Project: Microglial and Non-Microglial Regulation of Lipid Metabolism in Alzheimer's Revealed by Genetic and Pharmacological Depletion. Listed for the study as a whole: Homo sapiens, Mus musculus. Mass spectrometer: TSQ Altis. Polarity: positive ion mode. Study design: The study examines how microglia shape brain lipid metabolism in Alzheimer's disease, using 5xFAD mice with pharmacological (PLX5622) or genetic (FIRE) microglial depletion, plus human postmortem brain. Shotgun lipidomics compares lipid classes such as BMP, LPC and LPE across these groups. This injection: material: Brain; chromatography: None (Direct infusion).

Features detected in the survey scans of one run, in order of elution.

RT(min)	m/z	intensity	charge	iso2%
6.63	611.9	2.1e5	-	-
6.63	623.7	2.0e5	-	-
6.63	941.0	1.8e5	-	-
6.65	640.2	3.0e5	-	-
6.65	883.7	2.5e5	-	-
6.65	646.8	2.5e5	-	-
6.65	889.0	2.3e5	-	-
6.65	713.6	2.2e5	-	-
6.65	922.9	2.1e5	-	-
6.65	620.4	2.0e5	-	-
6.66	843.2	2.9e5	-	-
6.66	716.2	2.5e5	-	-
6.66	859.1	1.9e5	-	-
6.67	705.4	3.1e5	-	-
6.67	611.6	2.5e5	-	-
6.67	645.1	2.5e5	-	-
6.69	701.9	2.7e5	-	-
6.69	642.1	2.5e5	-	-
6.69	676.6	1.9e5	-	-
6.70	957.6	3.1e5	-	-
6.70	974.0	2.8e5	-	-
6.70	632.9	2.4e5	-	-
6.70	871.8	2.3e5	-	-
6.70	895.9	2.2e5	-	-
6.71	746.1	2.5e5	-	-
6.71	628.7	2.4e5	-	-
6.71	953.3	2.3e5	-	-
6.71	649.9	2.2e5	-	-
6.71	922.1	2.1e5	-	-
6.73	701.0	3.3e5	-	-
6.73	926.8	3.1e5	1	-
6.73	826.2	3.0e5	-	-
6.73	913.8	3.0e5	-	-
6.73	603.7	2.7e5	-	-
6.73	632.1	2.5e5	-	-
6.73	958.2	2.3e5	-	-
6.73	719.7	2.2e5	-	-
6.73	984.3	2.1e5	-	-
6.73	887.9	2.0e5	-	-
6.73	969.9	2.0e5	-	-
6.74	621.3	3.0e5	-	-
6.74	675.0	3.0e5	-	-
6.74	874.7	2.6e5	-	-
6.74	996.8	2.4e5	1	-
6.74	911.8	1.8e5	-	-
6.75	956.7	2.7e5	-	-
6.75	950.3	2.6e5	-	-
6.75	703.9	2.5e5	-	-
6.75	990.6	2.5e5	-	-
6.75	673.6	2.1e5	-	-
6.77	638.2	2.8e5	-	-
6.77	878.2	2.7e5	-	-
6.77	729.7	2.5e5	-	-
6.77	672.0	2.2e5	-	-
6.77	667.8	1.7e5	-	-
6.78	974.9	2.8e5	-	-
6.78	675.9	2.2e5	-	-
6.78	714.8	2.0e5	-	-
6.79	846.8	3.0e5	-	-
6.79	666.2	2.8e5	-	-
6.79	660.3	2.4e5	-	-
6.79	901.2	2.2e5	-	-
6.81	916.4	3.3e5	-	-
6.81	699.2	3.0e5	-	-
6.81	641.1	3.0e5	-	-
6.81	889.7	2.6e5	-	-
6.81	730.9	2.6e5	-	-
6.81	996.3	2.5e5	-	-
6.81	718.1	2.2e5	-	-
6.81	612.2	2.1e5	-	-
6.82	706.8	2.9e5	-	-
6.82	661.4	2.7e5	-	-
6.82	846.1	2.7e5	-	-
6.83	921.6	2.5e5	-	-
6.85	685.8	3.2e5	-	-
6.85	893.7	2.4e5	-	-
6.86	884.6	2.8e5	-	-
6.86	714.0	2.4e5	-	-
6.86	942.0	1.6e5	-	-
6.87	952.8	2.9e5	-	-
6.87	990.8	2.5e5	-	-
6.87	935.1	2.1e5	-	-
6.89	615.5	3.0e5	-	-
6.89	871.5	2.9e5	-	-
6.89	918.0	2.1e5	1	-
6.89	984.9	1.6e5	-	-
6.90	638.9	2.6e5	-	-
6.90	621.9	2.6e5	-	-
6.90	949.3	2.5e5	-	-
6.90	856.9	2.4e5	-	-
6.90	986.9	2.4e5	-	-
6.90	981.1	2.1e5	-	-
6.91	643.5	2.7e5	-	-
6.91	860.8	2.2e5	-	-
6.91	909.1	1.8e5	-	-
6.93	964.9	2.7e5	-	-
6.94	618.8	2.5e5	-	-
6.95	632.1	3.0e5	-	-
